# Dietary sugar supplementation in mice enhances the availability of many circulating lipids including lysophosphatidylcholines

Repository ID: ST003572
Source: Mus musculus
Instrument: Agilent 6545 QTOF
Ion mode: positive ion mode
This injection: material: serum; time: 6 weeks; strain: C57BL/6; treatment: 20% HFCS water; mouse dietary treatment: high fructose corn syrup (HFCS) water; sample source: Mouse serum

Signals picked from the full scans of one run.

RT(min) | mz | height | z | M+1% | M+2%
1.27 | 384.8 | 5.4e3 | 1 | 11 | -
1.27 | 485.4 | 5.4e3 | 1 | 29 | 7
1.27 | 385.3 | 2.5e3 | - | - | -
1.27 | 1149.3 | 5.9e3 | 1 | 39 | 15
1.28 | 990.4 | 9.7e3 | 1 | 36 | 11
1.28 | 973.3 | 9.2e3 | 1 | 33 | 12
1.29 | 162.1 | 9.4e3 | 1 | 8 | -
1.30 | 205.1 | 3.3e3 | - | - | -
1.31 | 258.1 | 1.7e5 | 1 | 7 | 1
1.31 | 184.1 | 8.6e3 | 1 | 11 | -
1.31 | 159.1 | 3.9e3 | - | - | -
1.31 | 166.1 | 2.5e3 | - | - | -
1.32 | 248.1 | 2.5e3 | - | - | -
1.32 | 154.1 | 2.4e3 | - | - | -
1.32 | 160.1 | 7.3e4 | 1 | 7 | -
1.32 | 162.1 | 4.6e4 | 1 | 7 | 4
1.33 | 204.1 | 1.3e5 | 1 | 8 | 1
1.34 | 192.2 | 7.3e3 | 1 | 13 | 28
1.34 | 202.2 | 6.0e3 | 1 | 8 | -
1.34 | 432.3 | 3.9e3 | 1 | 31 | -
1.34 | 564.4 | 3.7e3 | - | - | -
1.34 | 476.3 | 3.6e3 | - | - | -
1.34 | 608.4 | 3.0e3 | - | - | -
1.34 | 174.1 | 2.8e3 | 1 | 12 | -
1.35 | 166.1 | 9.5e3 | 1 | 19 | 12
1.35 | 154.1 | 2.6e3 | - | - | -
1.36 | 319.1 | 6.3e3 | 1 | 13 | -
1.36 | 275.1 | 5.9e3 | 1 | 6 | -
1.36 | 520.3 | 5.2e3 | - | - | -
1.36 | 231.1 | 4.3e3 | - | - | -
1.36 | 363.2 | 4.0e3 | 1 | 14 | -
1.36 | 152.1 | 2.8e3 | - | - | -
1.36 | 154.1 | 2.5e3 | - | - | -
1.36 | 388.3 | 6.3e3 | - | - | -
1.36 | 217.1 | 3.0e3 | - | - | -
1.36 | 180.1 | 2.6e3 | - | - | -
1.37 | 280.1 | 1.9e4 | 1 | 8 | -
1.37 | 476.3 | 6.6e3 | - | - | -
1.37 | 437.2 | 5.4e3 | - | - | -
1.37 | 221.0 | 3.3e3 | 1 | 16 | 20
1.37 | 257.1 | 3.3e3 | 1 | 16 | 9
1.38 | 608.4 | 3.4e3 | 1 | 30 | -
1.39 | 305.2 | 1.4e4 | - | - | -
1.39 | 569.3 | 2.7e3 | 1 | 28 | -
1.41 | 432.3 | 9.8e3 | - | - | -
1.41 | 437.2 | 8.6e3 | 1 | 19 | 6
1.41 | 476.3 | 7.7e3 | 1 | 23 | -
1.41 | 520.3 | 6.8e3 | 1 | 23 | -
1.41 | 481.3 | 5.6e3 | 1 | 25 | -
1.41 | 525.3 | 3.5e3 | 1 | 26 | -
1.41 | 235.2 | 3.4e3 | - | - | -
1.41 | 275.1 | 3.2e3 | - | - | -
1.41 | 393.2 | 1.3e4 | 1 | 17 | 3
1.42 | 349.2 | 2.0e4 | 1 | 15 | -
1.42 | 274.1 | 3.1e3 | - | - | -
1.43 | 305.2 | 3.3e4 | 1 | 14 | 2
1.43 | 316.2 | 1.9e4 | 1 | 16 | 3
1.43 | 388.3 | 1.2e4 | 1 | 20 | 4
1.43 | 327.2 | 1.1e4 | 1 | 16 | 3
1.43 | 371.2 | 4.7e3 | 1 | 23 | 6
1.44 | 261.1 | 3.8e4 | 1 | 1 | 2
1.44 | 283.2 | 1.6e4 | 1 | 13 | 3
1.44 | 344.2 | 1.1e4 | 1 | 14 | 4
1.44 | 262.1 | 3.5e3 | 1 | 19 | -
1.45 | 217.1 | 3.5e4 | 1 | 8 | -
1.45 | 239.1 | 1.0e4 | 1 | 13 | -
1.45 | 195.1 | 4.1e3 | - | - | -
1.45 | 173.1 | 3.9e3 | - | - | -
1.45 | 365.2 | 3.7e3 | 1 | 14 | -
1.45 | 300.2 | 3.4e3 | 1 | 18 | -
1.45 | 321.1 | 2.8e3 | 1 | 16 | -
1.45 | 191.1 | 2.7e3 | - | - | -
1.46 | 277.1 | 2.7e3 | - | - | -
1.52 | 599.4 | 2.4e4 | 1 | 28 | 6
1.54 | 526.9 | 6.2e3 | 1 | 10 | -
1.55 | 526.4 | 1.0e4 | 1 | 22 | -
1.55 | 882.6 | 3.0e3 | 1 | 55 | 14
1.56 | 442.3 | 3.7e3 | - | - | -
1.56 | 441.8 | 7.1e3 | 1 | 17 | -
1.56 | 165.1 | 3.7e3 | - | - | -
1.57 | 215.1 | 2.7e3 | - | - | -
1.61 | 430.2 | 6.4e3 | 1 | 26 | -
1.62 | 273.2 | 3.3e3 | 1 | 17 | -
1.67 | 192.1 | 3.0e3 | - | - | -
1.68 | 278.2 | 2.6e3 | - | - | -
1.71 | 331.2 | 3.5e3 | 1 | 18 | -
1.72 | 309.2 | 4.0e3 | 1 | 16 | -
1.73 | 226.2 | 4.0e3 | 1 | 21 | -
1.79 | 451.2 | 2.3e3 | 1 | 19 | -
1.80 | 583.4 | 3.1e3 | 1 | 34 | -
1.80 | 583.9 | 2.4e3 | 1 | 14 | -
1.80 | 384.3 | 4.0e3 | 1 | 27 | -
1.80 | 367.3 | 3.7e3 | - | - | -
1.81 | 389.3 | 2.8e3 | - | - | -
1.82 | 171.1 | 3.3e3 | 1 | 12 | -
1.88 | 200.2 | 3.0e3 | 1 | 10 | -
1.89 | 228.2 | 2.6e3 | 1 | 17 | -
1.92 | 442.3 | 5.1e3 | 1 | 26 | -
1.93 | 489.3 | 4.8e3 | - | - | -
1.93 | 476.3 | 4.4e3 | - | - | -
1.94 | 387.2 | 1.2e6 | - | - | -
1.95 | 460.3 | 5.8e3 | - | - | -
1.96 | 488.3 | 1.9e4 | 1 | 30 | 6
1.97 | 387.2 | 1.3e6 | 1 | 23 | 3
1.97 | 404.2 | 2.1e5 | 1 | 19 | 3
1.97 | 267.1 | 1.4e5 | 1 | 12 | 2
1.97 | 790.4 | 4.0e4 | 1 | 41 | 10
1.97 | 409.2 | 2.3e4 | 1 | 23 | 4
1.97 | 281.1 | 1.9e4 | 1 | 15 | -
1.97 | 425.1 | 1.6e4 | 1 | 20 | 9
1.97 | 249.1 | 5.2e3 | - | - | -
1.97 | 503.3 | 3.2e3 | 1 | 29 | -
1.97 | 263.1 | 3.0e3 | 1 | 23 | -
1.98 | 474.3 | 1.5e5 | 1 | 22 | 3
1.98 | 431.2 | 2.9e4 | 1 | 23 | 4
1.98 | 369.2 | 1.4e4 | 1 | 24 | -
1.98 | 265.1 | 2.5e3 | - | - | -
1.99 | 460.3 | 6.2e3 | 1 | 30 | -
1.99 | 795.3 | 4.7e3 | 1 | 48 | 16
2.04 | 476.3 | 3.0e3 | - | - | -
2.06 | 500.4 | 3.7e3 | 1 | 32 | 8
2.07 | 426.3 | 2.4e3 | - | - | -
2.11 | 832.5 | 2.9e3 | 1 | 51 | -
2.14 | 274.3 | 3.6e3 | 1 | 16 | -
2.15 | 744.5 | 4.8e3 | 1 | 36 | 11
2.15 | 788.5 | 3.9e3 | 1 | 42 | 12
2.19 | 700.4 | 5.1e3 | 1 | 33 | -
2.22 | 656.4 | 3.9e3 | 1 | 41 | 13
2.24 | 172.2 | 8.8e3 | 1 | 13 | -
2.24 | 244.3 | 2.6e3 | 1 | 20 | -
2.28 | 612.4 | 3.3e3 | 1 | 39 | -
2.29 | 343.3 | 4.7e3 | 1 | 19 | -
2.29 | 568.3 | 2.6e3 | 1 | 31 | -
2.29 | 240.2 | 2.4e3 | - | - | -
2.37 | 226.3 | 4.3e3 | - | - | -
2.43 | 267.1 | 3.3e3 | 1 | 14 | -
2.48 | 474.3 | 4.7e3 | 1 | 30 | 7
2.48 | 387.2 | 8.6e3 | 1 | 19 | -
2.48 | 488.3 | 3.3e3 | 1 | 28 | -
2.48 | 320.3 | 2.7e3 | - | - | -
2.49 | 237.1 | 4.9e3 | 1 | 7 | -
2.49 | 352.9 | 3.1e3 | - | - | -
2.61 | 304.3 | 2.5e3 | - | - | -
2.65 | 199.0 | 4.5e3 | - | - | -
2.76 | 288.3 | 4.0e3 | 1 | 23 | -
2.77 | 456.3 | 3.0e3 | - | - | -
2.80 | 369.2 | 4.2e3 | 1 | 22 | -
2.82 | 219.2 | 4.1e3 | 1 | 21 | -
2.83 | 280.2 | 5.7e3 | - | - | -
2.83 | 327.1 | 4.9e3 | 1 | 25 | -
3.00 | 177.0 | 8.4e3 | - | - | -
3.02 | 501.4 | 3.5e3 | 1 | 38 | -
3.04 | 487.4 | 2.5e3 | - | - | -
3.08 | 542.3 | 5.0e4 | 1 | 28 | 5
3.10 | 565.4 | 2.5e3 | - | - | -
3.14 | 521.3 | 2.9e3 | - | - | -
3.16 | 499.3 | 2.8e3 | 1 | 40 | -
3.19 | 980.6 | 2.8e3 | - | - | -
3.21 | 936.6 | 3.8e3 | - | - | -
3.25 | 468.3 | 8.5e3 | 1 | 22 | 5
3.26 | 892.5 | 5.3e3 | - | - | -
3.30 | 518.3 | 6.3e3 | 1 | 26 | 9
3.30 | 893.5 | 2.6e3 | 1 | 34 | -
3.31 | 494.3 | 8.5e3 | - | - | -
3.31 | 848.5 | 6.0e3 | - | - | -
3.36 | 804.5 | 6.4e3 | 1 | 46 | 16
3.36 | 849.5 | 3.1e3 | - | - | -
3.44 | 159.0 | 3.7e3 | - | - | -
3.45 | 568.3 | 7.8e4 | 1 | 25 | 4
3.45 | 760.5 | 6.3e3 | 1 | 43 | 14
3.50 | 716.4 | 5.1e3 | 1 | 47 | -
3.52 | 704.5 | 2.5e3 | - | - | -
3.58 | 494.3 | 7.6e4 | 1 | 21 | 3
3.58 | 672.4 | 4.3e3 | 1 | 42 | 15
3.59 | 660.5 | 3.1e3 | 1 | 37 | -
3.60 | 515.4 | 2.6e3 | - | - | -
3.63 | 616.5 | 3.0e3 | - | - | -
3.65 | 544.3 | 7.4e4 | 1 | 24 | 4
3.65 | 628.4 | 3.0e3 | 1 | 39 | -
3.65 | 501.4 | 2.4e3 | 1 | 36 | 10
3.66 | 568.3 | 4.4e5 | 1 | 32 | 5
3.66 | 314.3 | 5.9e3 | 1 | 26 | -
3.66 | 616.5 | 4.1e3 | 1 | 35 | -
3.72 | 184.1 | 7.3e3 | - | - | -
3.74 | 520.3 | 1.2e5 | 1 | 23 | 3
3.74 | 572.4 | 5.0e3 | 1 | 31 | -
3.77 | 528.4 | 4.5e3 | - | - | -
3.84 | 528.4 | 5.0e3 | 1 | 33 | -
3.84 | 616.2 | 2.1e4 | 1 | 35 | 7
3.85 | 526.3 | 4.0e3 | 1 | 34 | -
3.89 | 544.3 | 5.8e5 | 1 | 29 | 4
3.89 | 484.4 | 6.8e3 | 1 | 26 | 7
3.91 | 566.3 | 2.7e3 | 1 | 35 | -
3.96 | 440.4 | 6.6e3 | 1 | 26 | -
4.04 | 520.3 | 8.2e5 | 1 | 26 | 4
4.04 | 396.3 | 5.7e3 | 1 | 19 | -
4.04 | 542.3 | 4.9e3 | 1 | 29 | -
4.11 | 371.2 | 3.3e3 | 1 | 23 | -
4.11 | 502.3 | 3.1e3 | 1 | 28 | -
4.14 | 335.3 | 2.8e3 | - | - | -
